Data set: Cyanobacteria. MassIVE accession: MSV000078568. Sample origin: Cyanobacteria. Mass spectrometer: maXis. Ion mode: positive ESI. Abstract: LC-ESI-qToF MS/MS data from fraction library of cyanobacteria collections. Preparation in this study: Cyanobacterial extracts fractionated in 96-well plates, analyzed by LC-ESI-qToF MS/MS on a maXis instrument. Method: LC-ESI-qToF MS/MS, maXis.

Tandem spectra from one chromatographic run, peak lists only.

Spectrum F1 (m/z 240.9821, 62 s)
239.001 : 0.07
234.972 : 0.06
224.777 : 0.08
210.976 : 0.06
204.087 : 0.08
198.954 : 0.06
180.985 : 0.40
176.933 : 0.06
173.991 : 0.07
165.869 : 0.06
162.974 : 1.00
131.972 : 0.07
84.977 : 0.08
62.885 : 0.07

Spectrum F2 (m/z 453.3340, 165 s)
451.235 : 0.76
450.731 : 0.58
450.250 : 1.00
418.153 : 0.62
401.152 : 0.56
400.172 : 0.79
376.098 : 0.63
374.922 : 0.71
347.991 : 0.69
333.922 : 0.59
319.128 : 0.61
226.191 : 1.00
195.104 : 0.62
100.122 : 0.72

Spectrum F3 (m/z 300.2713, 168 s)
298.135 : 0.82
274.938 : 0.41
257.251 : 0.91
247.131 : 0.55
240.987 : 0.64
223.096 : 1.00
222.977 : 0.40
222.014 : 0.47
216.067 : 0.43
206.067 : 0.40
200.083 : 0.44
168.080 : 0.42
162.972 : 0.80
109.948 : 0.42

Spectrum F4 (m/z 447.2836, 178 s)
445.180 : 1.00
403.181 : 0.47
383.202 : 0.41
361.166 : 0.37
306.145 : 0.33
272.081 : 0.40
250.948 : 0.33
249.149 : 0.33
249.079 : 0.59
221.167 : 0.34
179.033 : 0.36
161.098 : 0.32
131.089 : 0.33
123.079 : 0.33

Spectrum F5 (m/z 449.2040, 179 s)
447.293 : 1.00
447.240 : 0.25
447.196 : 0.54
403.170 : 0.10
391.127 : 0.13
373.159 : 0.11
347.145 : 0.15
317.136 : 0.15
279.117 : 0.13
233.963 : 0.11
223.103 : 0.10
193.089 : 0.12
166.092 : 0.10
159.081 : 0.15

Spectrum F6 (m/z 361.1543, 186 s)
359.155 : 0.76
313.181 : 0.75
309.203 : 1.00
295.162 : 0.77
286.050 : 0.54
273.147 : 0.50
261.115 : 0.57
259.128 : 0.74
251.730 : 0.48
210.072 : 0.47
207.108 : 0.58
175.100 : 0.47
137.113 : 0.54
133.104 : 0.51

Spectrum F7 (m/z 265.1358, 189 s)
263.162 : 1.00
263.125 : 0.74
250.013 : 0.37
220.085 : 0.44
219.061 : 0.39
200.143 : 0.42
199.069 : 0.41
187.050 : 0.40
181.086 : 0.36
145.033 : 0.47
139.009 : 0.37
137.062 : 0.41
124.936 : 0.41
112.053 : 0.37

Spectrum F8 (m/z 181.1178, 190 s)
179.144 : 0.39
179.111 : 0.37
163.114 : 0.61
162.974 : 0.73
144.978 : 0.39
141.962 : 1.00
139.112 : 0.38
137.062 : 0.44
135.119 : 0.81
130.077 : 0.48
125.105 : 0.38
122.076 : 0.47
101.003 : 0.99
97.970 : 0.58

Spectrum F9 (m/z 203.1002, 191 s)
201.127 : 1.00
183.082 : 0.62
180.984 : 0.79
180.056 : 0.59
176.975 : 0.57
173.055 : 0.63
166.033 : 0.64
150.986 : 0.62
143.956 : 0.63
141.037 : 0.54
139.023 : 0.59
127.076 : 0.53
109.103 : 0.54
69.046 : 0.71

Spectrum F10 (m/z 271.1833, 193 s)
269.106 : 0.82
248.127 : 0.78
242.084 : 0.80
235.021 : 0.93
231.096 : 0.95
227.183 : 0.88
201.080 : 0.88
198.073 : 0.78
196.977 : 1.00
193.118 : 0.80
176.139 : 0.88
159.076 : 0.98
151.155 : 0.82
111.113 : 0.75

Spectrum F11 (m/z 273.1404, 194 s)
271.188 : 1.00
271.078 : 0.10
249.111 : 0.06
223.074 : 0.06
207.138 : 0.07
201.083 : 0.13
195.099 : 0.14
189.045 : 0.07
177.086 : 0.07
171.073 : 0.06
164.077 : 0.07
123.116 : 0.07
112.990 : 0.06
97.063 : 0.06

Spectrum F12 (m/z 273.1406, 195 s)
271.188 : 1.00
255.160 : 0.06
249.125 : 0.12
245.081 : 0.06
233.154 : 0.08
217.121 : 0.08
213.126 : 0.07
196.140 : 0.07
188.083 : 0.06
183.077 : 0.08
147.121 : 0.07
146.075 : 0.06
133.067 : 0.07
117.960 : 0.07

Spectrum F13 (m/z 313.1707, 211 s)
311.261 : 1.00
279.977 : 0.52
277.280 : 0.59
273.047 : 0.48
236.118 : 0.58
226.104 : 0.56
205.055 : 0.67
196.996 : 0.68
183.065 : 0.56
165.131 : 0.49
154.128 : 0.66
135.044 : 0.49
122.993 : 0.51
107.050 : 0.47

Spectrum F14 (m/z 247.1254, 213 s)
245.104 : 1.00
229.163 : 0.48
225.073 : 0.94
221.051 : 0.56
203.077 : 0.52
194.133 : 0.52
185.003 : 0.58
176.150 : 0.48
165.121 : 0.56
164.115 : 0.54
161.027 : 0.58
133.067 : 0.58
121.060 : 0.49
106.060 : 0.47

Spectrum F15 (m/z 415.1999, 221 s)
413.263 : 0.41
413.190 : 1.00
398.209 : 0.44
371.171 : 0.26
363.250 : 0.28
355.219 : 0.35
346.236 : 0.26
333.787 : 0.22
299.203 : 0.25
274.193 : 0.23
262.932 : 0.26
233.077 : 0.24
153.030 : 0.22
107.054 : 0.22

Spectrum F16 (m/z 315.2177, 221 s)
313.212 : 0.82
305.108 : 0.74
296.253 : 0.63
295.090 : 0.54
285.145 : 0.51
243.181 : 0.51
239.197 : 1.00
239.164 : 0.72
201.084 : 0.63
191.152 : 0.54
162.970 : 0.54
149.094 : 0.67
136.975 : 0.60
107.085 : 0.71

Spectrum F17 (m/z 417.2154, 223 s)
415.210 : 1.00
401.335 : 0.11
373.236 : 0.16
372.179 : 0.11
371.184 : 0.26
331.151 : 0.19
314.943 : 0.12
286.945 : 0.12
251.023 : 0.14
225.102 : 0.12
178.097 : 0.19
165.128 : 0.11
149.026 : 0.12
122.109 : 0.11

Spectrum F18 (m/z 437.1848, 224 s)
435.292 : 0.58
435.236 : 1.00
434.287 : 0.69
419.244 : 0.56
377.171 : 0.52
358.893 : 0.54
353.170 : 0.51
348.151 : 0.64
257.123 : 0.49
239.163 : 0.50
174.987 : 0.48
171.063 : 0.50
147.041 : 0.50
91.053 : 0.59

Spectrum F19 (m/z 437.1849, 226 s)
435.236 : 0.52
434.929 : 0.45
417.266 : 0.44
417.222 : 1.00
410.331 : 0.57
402.247 : 0.49
359.217 : 0.50
321.175 : 0.59
291.161 : 0.45
243.110 : 0.46
235.133 : 0.53
219.117 : 0.58
164.886 : 0.44
138.091 : 0.44

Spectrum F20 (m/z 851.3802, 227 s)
814.359 : 0.06
763.483 : 0.07
669.312 : 0.06
667.300 : 0.07
618.856 : 0.06
440.241 : 0.10
439.255 : 0.05
438.196 : 0.52
437.194 : 1.00
435.228 : 0.06
433.211 : 0.11
421.198 : 0.07
395.231 : 0.07
135.007 : 0.08

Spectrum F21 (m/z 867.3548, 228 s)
738.933 : 0.05
664.856 : 0.06
571.966 : 0.05
456.168 : 0.07
455.169 : 0.13
454.168 : 0.24
453.165 : 1.00
451.207 : 0.05
438.196 : 0.08
437.188 : 0.16
431.202 : 0.05
342.169 : 0.04
271.120 : 0.04
139.075 : 0.04

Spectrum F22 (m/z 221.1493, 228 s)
219.179 : 0.35
201.124 : 0.29
197.997 : 0.27
178.944 : 0.30
175.151 : 0.35
172.129 : 0.29
161.133 : 0.64
151.074 : 1.00
145.096 : 0.28
137.096 : 0.60
127.082 : 0.29
119.086 : 0.58
105.071 : 0.26
97.967 : 0.31

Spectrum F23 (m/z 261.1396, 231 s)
261.139 : 1.00
259.129 : 0.11
259.108 : 0.10
239.179 : 0.09
224.956 : 0.10
210.017 : 0.09
209.066 : 0.11
201.092 : 0.09
173.057 : 0.12
155.107 : 0.09
144.001 : 0.11
136.071 : 0.09
121.064 : 0.08
119.082 : 0.11

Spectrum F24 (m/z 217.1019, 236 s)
217.105 : 1.00
215.257 : 0.08
215.082 : 0.11
214.257 : 0.07
200.928 : 0.10
197.105 : 0.09
182.107 : 0.08
179.104 : 0.08
171.091 : 0.07
159.973 : 0.12
149.099 : 0.11
134.954 : 0.08
116.003 : 0.08
115.960 : 0.09

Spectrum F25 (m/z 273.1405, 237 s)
271.131 : 0.93
255.184 : 0.80
243.096 : 0.71
231.086 : 0.77
217.127 : 0.90
211.105 : 0.75
208.094 : 0.75
203.089 : 0.87
187.150 : 0.72
169.098 : 1.00
159.116 : 0.81
152.951 : 0.78
143.086 : 0.77
136.977 : 0.87

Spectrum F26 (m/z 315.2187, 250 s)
313.209 : 1.00
304.121 : 0.17
297.213 : 0.16
285.148 : 0.16
279.227 : 0.18
268.974 : 0.18
259.013 : 0.15
238.152 : 0.19
235.164 : 0.17
195.115 : 0.21
165.021 : 0.16
162.974 : 0.36
143.081 : 0.15
134.123 : 0.16

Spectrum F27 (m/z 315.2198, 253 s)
313.207 : 1.00
313.176 : 0.36
299.199 : 0.23
270.933 : 0.24
251.241 : 0.23
249.120 : 0.23
237.143 : 0.21
235.167 : 0.24
199.108 : 0.22
155.152 : 0.23
142.996 : 0.21
141.091 : 0.22
140.046 : 0.21
95.050 : 0.22

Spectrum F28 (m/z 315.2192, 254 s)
313.211 : 1.00
313.173 : 0.80
300.057 : 0.47
271.999 : 0.42
263.235 : 0.42
249.088 : 0.46
246.141 : 0.74
237.139 : 0.47
187.080 : 0.53
187.001 : 0.44
180.027 : 0.45
158.965 : 0.41
140.067 : 0.42
137.096 : 0.51

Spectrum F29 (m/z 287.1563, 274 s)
287.160 : 1.00
285.275 : 0.18
285.104 : 0.10
272.206 : 0.08
268.260 : 0.11
230.956 : 0.13
201.081 : 0.09
194.055 : 0.11
166.923 : 0.10
161.135 : 0.08
146.980 : 0.08
144.100 : 0.08
137.064 : 0.10
103.072 : 0.08

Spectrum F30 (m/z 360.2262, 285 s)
345.212 : 0.59
338.131 : 0.56
337.053 : 0.56
328.211 : 1.00
313.166 : 0.61
255.209 : 0.66
241.205 : 0.66
229.160 : 0.57
213.129 : 0.61
179.038 : 0.74
177.913 : 0.57
119.084 : 0.57
107.068 : 1.00
89.063 : 0.56

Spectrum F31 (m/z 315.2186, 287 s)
313.211 : 1.00
313.180 : 0.45
281.794 : 0.25
272.935 : 0.30
272.166 : 0.23
256.996 : 0.26
256.087 : 0.29
239.093 : 0.27
236.203 : 0.25
225.879 : 0.27
183.081 : 0.30
171.083 : 0.23
136.119 : 0.24
107.968 : 0.23

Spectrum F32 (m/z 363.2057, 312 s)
361.237 : 1.00
345.246 : 0.24
344.233 : 0.24
341.238 : 0.31
322.107 : 0.28
305.153 : 0.26
285.168 : 0.26
215.150 : 0.26
203.076 : 0.27
192.078 : 0.25
183.127 : 0.24
159.973 : 0.28
158.973 : 0.36
149.021 : 0.24

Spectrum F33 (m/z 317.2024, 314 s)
315.227 : 1.00
315.176 : 0.07
315.110 : 0.09
310.748 : 0.07
300.200 : 0.07
288.197 : 0.09
285.183 : 0.36
254.961 : 0.07
254.066 : 0.07
253.226 : 0.08
252.919 : 0.07
238.161 : 0.07
234.152 : 0.08
217.095 : 0.07

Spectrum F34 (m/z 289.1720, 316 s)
273.215 : 1.00
269.187 : 0.27
252.909 : 0.28
248.975 : 0.44
241.069 : 0.27
223.079 : 0.29
158.116 : 0.29
155.003 : 0.32
146.113 : 0.28
144.099 : 0.27
142.123 : 0.29
141.065 : 0.29
115.094 : 0.28
100.999 : 0.61

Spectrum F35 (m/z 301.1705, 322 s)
299.161 : 1.00
271.234 : 0.18
271.179 : 0.20
245.118 : 0.19
207.137 : 0.21
194.066 : 0.20
179.152 : 0.26
176.046 : 0.20
175.013 : 0.20
168.039 : 0.23
147.113 : 0.20
145.101 : 0.19
105.068 : 0.23
95.083 : 0.21

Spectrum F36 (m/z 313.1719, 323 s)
311.276 : 0.98
311.228 : 1.00
274.954 : 0.93
274.100 : 0.89
250.983 : 0.96
244.119 : 0.84
230.896 : 0.80
223.091 : 0.87
207.060 : 0.80
206.090 : 0.80
201.165 : 0.78
199.136 : 0.84
174.908 : 0.78
125.098 : 0.93

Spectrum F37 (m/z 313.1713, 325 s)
311.205 : 0.81
310.902 : 0.82
282.018 : 0.84
246.901 : 0.79
242.106 : 1.00
237.119 : 0.79
224.911 : 0.79
219.179 : 0.82
179.016 : 0.84
171.998 : 0.98
153.121 : 0.81
147.082 : 0.98
141.091 : 0.79
132.982 : 0.79

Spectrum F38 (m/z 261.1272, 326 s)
261.130 : 1.00
259.281 : 0.17
259.201 : 0.07
259.111 : 0.13
258.293 : 0.08
240.066 : 0.08
225.019 : 0.07
219.937 : 0.09
201.095 : 0.08
199.172 : 0.07
191.934 : 0.07
190.045 : 0.11
157.109 : 0.06
107.968 : 0.07

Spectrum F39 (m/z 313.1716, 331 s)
313.176 : 1.00
311.271 : 0.09
311.187 : 0.08
311.146 : 0.11
294.010 : 0.07
272.012 : 0.06
265.160 : 0.06
264.140 : 0.07
191.177 : 0.06
188.154 : 0.06
156.887 : 0.06
149.070 : 0.06
139.115 : 0.06
107.966 : 0.05

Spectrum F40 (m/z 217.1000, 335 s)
215.123 : 1.00
215.094 : 0.68
205.126 : 0.95
196.120 : 0.93
184.957 : 0.68
178.109 : 0.71
174.064 : 0.80
168.976 : 0.66
147.079 : 0.66
138.065 : 0.71
132.087 : 0.80
123.083 : 0.98
118.085 : 0.75
114.992 : 0.73

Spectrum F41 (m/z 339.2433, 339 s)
337.230 : 1.00
318.734 : 0.48
304.128 : 0.43
291.882 : 0.36
291.844 : 0.46
291.205 : 0.41
279.178 : 0.40
277.170 : 0.37
261.131 : 0.52
241.116 : 0.36
215.074 : 0.40
209.118 : 0.36
176.007 : 0.40
131.082 : 0.40

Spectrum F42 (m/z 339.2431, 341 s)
337.106 : 1.00
325.136 : 0.74
320.224 : 0.70
305.205 : 0.54
300.123 : 0.55
285.152 : 0.56
269.174 : 0.55
261.224 : 0.54
233.157 : 0.56
231.117 : 0.56
184.903 : 0.81
131.087 : 0.63
122.986 : 0.56
109.099 : 0.56

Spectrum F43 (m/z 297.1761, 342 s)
258.277 : 0.83
257.247 : 0.74
239.234 : 0.72
233.066 : 0.66
224.106 : 0.66
220.927 : 0.62
217.958 : 0.71
168.095 : 0.82
156.889 : 0.61
147.116 : 0.68
135.118 : 0.63
125.096 : 0.67
105.070 : 1.00
103.046 : 0.67

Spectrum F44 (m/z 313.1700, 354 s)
311.227 : 0.39
311.162 : 1.00
291.114 : 0.39
269.200 : 0.37
269.135 : 0.34
267.033 : 0.36
265.179 : 0.35
249.189 : 0.37
238.100 : 0.35
218.958 : 0.40
161.130 : 0.33
158.970 : 0.35
136.085 : 0.34
119.088 : 0.37

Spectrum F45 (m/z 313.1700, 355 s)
301.082 : 0.66
290.120 : 0.63
277.219 : 0.62
273.198 : 0.62
269.053 : 0.66
265.180 : 1.00
251.936 : 0.71
248.988 : 0.79
248.893 : 0.75
247.179 : 0.64
218.956 : 0.71
158.958 : 0.60
149.097 : 0.69
109.066 : 0.63

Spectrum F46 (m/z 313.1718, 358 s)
311.197 : 0.94
296.325 : 0.63
277.218 : 0.63
265.089 : 1.00
257.187 : 0.60
223.109 : 0.69
165.127 : 0.72
148.114 : 0.64
141.070 : 0.67
135.033 : 0.70
123.118 : 0.63
111.119 : 0.63
101.044 : 0.67
95.085 : 0.57

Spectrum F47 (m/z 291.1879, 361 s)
289.217 : 0.18
273.218 : 0.52
259.205 : 0.17
187.115 : 0.16
185.141 : 0.17
171.112 : 0.18
170.953 : 0.17
169.087 : 0.18
160.132 : 1.00
149.024 : 0.27
144.104 : 0.17
135.123 : 0.19
135.083 : 0.17
108.090 : 0.16

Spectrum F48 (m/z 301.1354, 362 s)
299.164 : 1.00
297.116 : 0.73
279.187 : 0.64
253.213 : 0.64
240.998 : 0.69
219.118 : 0.79
214.923 : 0.63
212.159 : 0.73
201.165 : 0.75
196.089 : 0.71
147.120 : 0.66
110.033 : 0.62
109.100 : 0.66
64.943 : 0.96

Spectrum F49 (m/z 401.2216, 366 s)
399.310 : 0.44
399.265 : 0.81
399.213 : 0.93
345.142 : 0.60
299.177 : 0.56
297.086 : 0.43
277.209 : 0.53
275.119 : 0.44
273.145 : 0.49
271.149 : 1.00
219.182 : 0.52
175.065 : 0.47
161.019 : 0.62
121.128 : 0.48

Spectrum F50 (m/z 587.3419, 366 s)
310.207 : 0.26
309.203 : 1.00
307.178 : 0.03
304.149 : 0.03
303.145 : 0.04
302.142 : 0.19
301.142 : 0.63
292.197 : 0.03
263.158 : 0.06
249.144 : 0.05
237.136 : 0.03
235.131 : 0.27
206.093 : 0.03
181.000 : 0.03

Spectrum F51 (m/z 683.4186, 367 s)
419.187 : 0.69
417.239 : 0.54
393.259 : 0.64
353.103 : 0.68
345.179 : 0.67
301.047 : 0.54
251.061 : 0.56
235.130 : 1.00
227.143 : 0.59
204.058 : 0.54
196.103 : 0.72
193.119 : 0.78
173.080 : 0.62
85.880 : 0.74

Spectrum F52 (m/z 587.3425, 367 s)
451.308 : 0.07
447.267 : 0.08
400.717 : 0.06
331.191 : 0.06
319.231 : 0.07
311.227 : 0.14
310.205 : 0.19
309.204 : 1.00
302.141 : 0.21
301.140 : 0.43
291.192 : 0.07
256.291 : 0.08
235.130 : 0.40
194.129 : 0.08

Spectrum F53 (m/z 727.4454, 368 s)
723.507 : 0.59
591.946 : 0.55
510.938 : 0.60
489.164 : 0.61
441.298 : 0.60
435.219 : 0.59
419.244 : 0.64
361.162 : 0.69
309.199 : 0.62
247.210 : 1.00
235.127 : 0.55
226.949 : 0.70
217.926 : 0.55
127.114 : 0.69

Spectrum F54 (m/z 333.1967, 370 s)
273.144 : 0.24
264.133 : 0.22
245.156 : 0.09
233.146 : 0.21
232.144 : 1.00
208.991 : 0.09
191.103 : 0.15
189.086 : 0.09
178.093 : 0.16
157.101 : 0.13
152.150 : 0.11
138.067 : 0.09
129.066 : 0.09
123.040 : 0.16

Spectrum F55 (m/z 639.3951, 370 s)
629.595 : 0.58
594.966 : 0.60
359.200 : 0.72
354.229 : 0.69
336.267 : 0.58
311.931 : 0.64
301.138 : 1.00
243.125 : 0.69
217.994 : 0.58
217.083 : 0.68
215.091 : 0.87
207.134 : 0.64
191.101 : 0.64
176.073 : 0.86

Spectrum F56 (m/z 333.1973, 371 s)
331.132 : 0.12
316.194 : 0.08
315.189 : 0.09
302.153 : 0.07
274.153 : 0.12
273.146 : 1.00
249.144 : 0.10
233.149 : 0.09
232.143 : 0.62
231.140 : 0.15
207.134 : 0.07
199.827 : 0.07
192.115 : 0.28
182.099 : 0.07

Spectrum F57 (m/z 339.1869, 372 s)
337.297 : 0.33
337.234 : 0.52
336.220 : 0.25
315.179 : 0.27
303.205 : 0.24
301.141 : 1.00
298.171 : 0.28
295.226 : 0.28
294.194 : 0.24
286.955 : 0.39
277.126 : 0.27
249.154 : 0.23
245.190 : 0.25
195.140 : 0.23

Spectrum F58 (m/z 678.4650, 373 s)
575.120 : 0.75
489.987 : 0.81
399.212 : 0.75
367.197 : 0.75
365.257 : 0.78
363.154 : 0.85
359.334 : 0.88
339.196 : 0.73
315.194 : 0.80
257.069 : 0.88
221.139 : 0.83
200.954 : 0.76
192.116 : 1.00
133.088 : 0.73

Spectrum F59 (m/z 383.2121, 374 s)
381.285 : 0.81
381.197 : 1.00
344.229 : 0.75
317.201 : 0.64
305.104 : 0.72
303.053 : 0.94
290.228 : 0.64
275.198 : 0.75
241.115 : 0.69
233.154 : 0.78
227.179 : 0.77
175.115 : 0.83
150.056 : 0.70
136.050 : 0.80

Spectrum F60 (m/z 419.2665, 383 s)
417.197 : 0.48
387.663 : 0.48
385.277 : 0.58
375.230 : 0.50
343.228 : 0.54
329.185 : 0.53
314.188 : 0.46
299.158 : 1.00
294.177 : 0.52
291.117 : 0.46
277.180 : 0.46
247.110 : 0.57
203.095 : 0.59
178.093 : 0.47

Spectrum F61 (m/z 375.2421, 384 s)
373.228 : 0.85
360.223 : 0.53
356.255 : 0.60
317.052 : 0.56
306.218 : 0.53
295.196 : 0.59
255.130 : 1.00
253.160 : 0.52
245.150 : 0.57
234.061 : 0.52
233.036 : 0.53
221.158 : 0.62
203.144 : 0.57
133.065 : 0.53

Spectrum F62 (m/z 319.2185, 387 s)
317.216 : 1.00
317.176 : 0.40
316.226 : 0.43
316.120 : 0.54
315.229 : 0.58
296.000 : 0.40
281.998 : 0.39
274.199 : 0.40
271.192 : 0.46
235.173 : 0.43
232.174 : 0.40
229.163 : 0.44
133.090 : 0.44
109.063 : 0.41

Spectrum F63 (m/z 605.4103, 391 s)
603.446 : 0.37
589.352 : 0.33
560.321 : 0.34
386.284 : 0.34
332.950 : 0.35
315.191 : 1.00
294.942 : 0.45
287.127 : 0.36
250.116 : 0.34
200.959 : 0.41
173.075 : 0.36
141.069 : 0.45
134.998 : 0.37
133.067 : 0.32

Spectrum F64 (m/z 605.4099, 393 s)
559.275 : 0.18
453.754 : 0.17
334.237 : 0.20
331.220 : 0.17
316.200 : 0.47
315.194 : 1.00
312.264 : 0.17
275.152 : 0.28
269.954 : 0.16
265.967 : 0.23
213.125 : 0.18
204.940 : 0.16
173.081 : 0.21
158.970 : 0.19

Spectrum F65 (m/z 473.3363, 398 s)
471.258 : 1.00
471.030 : 0.54
470.291 : 0.53
404.259 : 0.54
363.211 : 0.44
329.217 : 0.54
317.906 : 0.56
284.218 : 0.46
275.168 : 0.51
243.184 : 0.62
241.090 : 0.47
169.103 : 0.45
135.076 : 0.44
135.002 : 0.59

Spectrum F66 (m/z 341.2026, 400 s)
339.281 : 0.90
301.139 : 1.00
286.177 : 0.75
283.188 : 0.81
267.172 : 0.78
229.136 : 0.72
221.904 : 0.72
197.099 : 0.73
153.130 : 0.95
145.018 : 0.72
135.005 : 0.70
107.087 : 0.97
95.083 : 0.81
93.072 : 0.90

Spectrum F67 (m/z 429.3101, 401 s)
427.246 : 1.00
387.173 : 0.53
366.667 : 0.79
325.171 : 0.51
324.321 : 0.54
311.245 : 0.67
302.977 : 0.58
301.140 : 0.54
247.157 : 0.63
247.135 : 0.81
241.125 : 0.50
225.168 : 0.73
189.165 : 0.53
116.050 : 0.51

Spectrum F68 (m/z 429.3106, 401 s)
427.245 : 1.00
386.914 : 0.35
381.209 : 0.39
371.258 : 0.37
341.234 : 0.39
341.204 : 0.56
339.167 : 0.35
319.227 : 0.35
317.208 : 0.53
267.046 : 0.35
226.957 : 0.38
165.057 : 0.34
162.962 : 0.40
135.079 : 0.34

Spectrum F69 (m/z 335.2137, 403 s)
335.217 : 0.30
333.203 : 0.15
326.076 : 0.10
318.214 : 0.15
308.904 : 0.12
291.215 : 0.10
280.169 : 0.11
275.156 : 0.18
257.075 : 0.10
235.167 : 0.31
234.160 : 1.00
131.086 : 0.10
108.088 : 0.09
98.091 : 0.09

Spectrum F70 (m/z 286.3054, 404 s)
284.333 : 0.82
284.294 : 1.00
267.186 : 0.37
263.157 : 0.52
253.206 : 0.36
242.139 : 0.48
238.185 : 0.44
220.934 : 0.52
201.163 : 0.36
144.106 : 0.41
142.090 : 0.37
135.002 : 0.35
131.105 : 0.40
112.082 : 0.40

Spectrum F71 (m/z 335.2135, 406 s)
333.204 : 0.15
318.217 : 0.19
317.207 : 0.21
276.165 : 0.39
275.163 : 1.00
274.153 : 0.16
249.191 : 0.10
247.161 : 0.13
236.137 : 0.12
235.130 : 0.76
234.158 : 0.34
234.121 : 0.12
223.130 : 0.17
206.128 : 0.10

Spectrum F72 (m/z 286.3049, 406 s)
284.331 : 0.41
284.298 : 1.00
279.141 : 0.43
268.273 : 0.41
252.204 : 0.38
251.134 : 0.44
241.196 : 0.45
238.192 : 0.49
237.909 : 0.41
151.110 : 0.37
146.120 : 0.35
140.104 : 0.52
125.093 : 0.38
111.079 : 0.45

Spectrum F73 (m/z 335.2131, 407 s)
333.208 : 0.18
333.156 : 0.13
318.218 : 0.13
276.164 : 0.11
275.162 : 0.71
274.152 : 0.12
261.146 : 0.11
249.184 : 0.24
236.133 : 0.34
235.132 : 1.00
231.172 : 0.11
194.123 : 0.23
149.095 : 0.13
147.075 : 0.13

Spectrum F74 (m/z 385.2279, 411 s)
385.233 : 1.00
383.220 : 0.10
383.167 : 0.19
353.278 : 0.06
326.263 : 0.06
315.190 : 0.06
310.205 : 0.15
309.204 : 0.92
241.165 : 0.06
181.128 : 0.05
149.043 : 0.06
147.118 : 0.06
107.964 : 0.07
48.042 : 0.06

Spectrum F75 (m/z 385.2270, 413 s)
383.310 : 0.32
383.227 : 0.57
347.709 : 0.32
343.222 : 0.48
334.190 : 0.33
324.096 : 0.33
319.039 : 0.33
313.208 : 0.38
312.191 : 0.34
309.204 : 1.00
299.030 : 0.38
230.131 : 0.32
190.962 : 0.32
135.999 : 0.42

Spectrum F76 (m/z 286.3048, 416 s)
284.331 : 1.00
284.294 : 0.33
259.140 : 0.46
245.224 : 0.28
220.938 : 0.32
200.175 : 0.36
195.176 : 0.25
193.193 : 0.25
165.069 : 0.27
161.094 : 0.46
149.138 : 0.33
143.090 : 0.27
141.955 : 0.25
111.121 : 0.33

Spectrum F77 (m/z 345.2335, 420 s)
343.220 : 1.00
343.073 : 0.45
329.195 : 0.41
327.205 : 0.63
301.209 : 0.41
299.261 : 0.73
279.976 : 0.41
241.087 : 0.41
208.034 : 0.41
193.107 : 0.50
189.162 : 0.68
169.113 : 0.43
165.010 : 0.45
142.123 : 0.49

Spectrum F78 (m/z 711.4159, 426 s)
711.425 : 0.20
709.481 : 0.08
709.043 : 0.08
707.523 : 0.07
370.244 : 0.14
369.239 : 1.00
365.764 : 0.06
345.426 : 0.06
297.109 : 0.07
257.861 : 0.07
215.173 : 0.07
181.126 : 0.07
167.098 : 0.06
143.088 : 0.08

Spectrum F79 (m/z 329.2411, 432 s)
327.231 : 1.00
283.206 : 0.76
265.194 : 0.54
187.148 : 0.51
173.131 : 0.60
171.114 : 0.38
169.101 : 0.44
159.117 : 0.70
147.119 : 0.43
143.087 : 0.39
133.100 : 0.41
131.085 : 0.91
129.070 : 0.41
117.070 : 0.55

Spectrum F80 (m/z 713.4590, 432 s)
713.464 : 0.35
711.431 : 0.24
545.301 : 0.09
385.235 : 0.14
377.112 : 0.08
371.241 : 0.11
370.246 : 0.14
369.241 : 1.00
367.224 : 0.30
353.233 : 0.08
337.154 : 0.09
256.986 : 0.08
251.102 : 0.09
229.120 : 0.09

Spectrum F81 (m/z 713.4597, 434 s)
711.432 : 0.10
582.165 : 0.05
492.899 : 0.05
373.227 : 0.05
370.243 : 0.25
369.238 : 1.00
367.220 : 0.10
363.256 : 0.08
339.203 : 0.08
243.938 : 0.05
232.983 : 0.06
222.105 : 0.05
221.130 : 0.05
220.140 : 0.05

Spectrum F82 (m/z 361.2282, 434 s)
361.233 : 0.55
343.223 : 0.08
315.194 : 0.20
306.186 : 0.11
275.193 : 0.24
274.190 : 1.00
236.140 : 0.11
235.131 : 0.64
233.151 : 0.17
223.130 : 0.11
129.970 : 0.07
120.989 : 0.07
108.907 : 0.07
97.102 : 0.07

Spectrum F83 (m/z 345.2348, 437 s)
343.221 : 0.85
328.231 : 0.57
327.232 : 0.76
299.201 : 1.00
281.186 : 0.55
249.182 : 0.44
229.120 : 0.50
191.148 : 0.45
183.118 : 0.45
157.105 : 0.43
155.086 : 0.51
147.121 : 0.44
133.100 : 0.55
97.063 : 0.44

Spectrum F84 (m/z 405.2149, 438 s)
362.263 : 0.12
360.219 : 0.13
359.215 : 0.19
339.217 : 0.09
338.236 : 0.16
337.234 : 1.00
294.327 : 0.08
263.165 : 0.17
236.144 : 0.08
223.127 : 0.11
194.126 : 0.14
171.114 : 0.08
117.073 : 0.07
110.033 : 0.07

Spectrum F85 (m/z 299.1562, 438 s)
252.207 : 0.20
251.200 : 1.00
233.188 : 0.12
231.161 : 0.16
215.182 : 0.17
205.194 : 0.21
181.120 : 0.22
171.140 : 0.15
153.128 : 0.12
133.101 : 0.11
125.098 : 0.12
123.117 : 0.10
121.102 : 0.18
107.083 : 0.17

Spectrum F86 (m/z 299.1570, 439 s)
279.230 : 0.09
275.116 : 0.10
252.205 : 0.24
251.201 : 1.00
233.188 : 0.11
215.183 : 0.09
205.192 : 0.11
167.145 : 0.09
149.132 : 0.21
147.111 : 0.11
137.096 : 0.09
133.101 : 0.11
109.103 : 0.10
95.085 : 0.09

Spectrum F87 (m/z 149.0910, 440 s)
149.094 : 0.15
135.105 : 1.00
134.097 : 0.15
134.077 : 0.12
133.959 : 0.15
130.961 : 0.13
123.966 : 0.16
120.083 : 0.23
105.957 : 0.15
91.053 : 0.14
90.977 : 0.12

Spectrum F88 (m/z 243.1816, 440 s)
243.185 : 1.00
229.162 : 0.04
228.163 : 0.15
214.142 : 0.03
213.137 : 0.21
201.136 : 0.08
201.102 : 0.03
200.136 : 0.03
186.115 : 0.19
185.108 : 0.05
172.098 : 0.03
171.092 : 0.06
156.067 : 0.03
150.061 : 0.03

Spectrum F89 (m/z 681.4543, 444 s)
555.264 : 0.04
471.314 : 0.03
387.247 : 0.04
386.235 : 0.13
385.232 : 0.18
368.223 : 0.08
367.222 : 0.05
343.228 : 0.08
320.228 : 0.17
319.224 : 1.00
259.129 : 0.08
258.190 : 0.03
251.143 : 0.04
219.099 : 0.12

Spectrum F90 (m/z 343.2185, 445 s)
327.233 : 1.00
281.194 : 0.48
263.183 : 0.45
239.182 : 0.52
215.152 : 0.49
213.127 : 0.49
201.132 : 0.48
190.133 : 0.38
187.145 : 0.62
185.129 : 0.77
171.115 : 0.45
122.107 : 0.40
117.070 : 0.48
107.083 : 0.44

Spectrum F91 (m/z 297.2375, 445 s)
297.239 : 0.09
252.203 : 0.13
251.200 : 1.00
224.207 : 0.09
223.208 : 0.19
215.183 : 0.14
205.193 : 0.15
155.108 : 0.16
139.110 : 0.10
135.080 : 0.09
125.096 : 0.11
113.096 : 0.12
109.105 : 0.12
107.086 : 0.10
